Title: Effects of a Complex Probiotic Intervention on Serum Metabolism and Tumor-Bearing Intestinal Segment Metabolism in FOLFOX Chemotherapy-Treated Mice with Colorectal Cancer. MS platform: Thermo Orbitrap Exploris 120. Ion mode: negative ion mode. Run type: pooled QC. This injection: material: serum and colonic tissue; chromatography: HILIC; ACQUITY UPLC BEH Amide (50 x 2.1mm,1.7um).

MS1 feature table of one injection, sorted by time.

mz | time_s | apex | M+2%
114.019 | 58 | 3.6e5 | -
144.030 | 58 | 3.5e5 | -
121.065 | 58 | 2.4e5 | -
323.061 | 58 | 2.4e5 | -
340.088 | 58 | 2.0e5 | -
288.011 | 58 | 1.8e5 | -
361.052 | 58 | 1.7e5 | -
159.965 | 58 | 1.7e5 | -
112.015 | 58 | 1.5e5 | -
356.097 | 58 | 1.4e5 | -
202.071 | 59 | 1.8e6 | -
113.024 | 59 | 1.1e6 | -
201.025 | 59 | 1.0e6 | -
265.066 | 59 | 5.1e5 | -
159.029 | 59 | 3.9e5 | -
376.087 | 59 | 3.4e5 | -
262.092 | 59 | 3.4e5 | -
247.058 | 59 | 2.6e5 | -
207.952 | 59 | 2.3e5 | -
212.040 | 59 | 2.3e5 | -
187.037 | 59 | 1.8e5 | -
203.011 | 59 | 1.8e5 | -
257.986 | 59 | 1.7e5 | -
156.990 | 60 | 1.7e6 | -
162.939 | 60 | 5.9e5 | -
196.985 | 60 | 2.7e5 | -
366.132 | 60 | 2.1e5 | -
172.957 | 60 | 1.5e5 | -
203.022 | 60 | 1.5e5 | -
119.017 | 60 | 1.4e5 | -
146.965 | 60 | 1.9e6 | -
217.002 | 60 | 1.0e6 | -
143.991 | 60 | 4.5e5 | -
413.056 | 60 | 2.8e5 | -
235.973 | 60 | 1.7e5 | -
708.444 | 61 | 1.4e5 | -
202.025 | 62 | 1.6e5 | -
209.045 | 62 | 1.6e5 | -
225.076 | 62 | 1.5e5 | -
124.991 | 62 | 1.7e6 | -
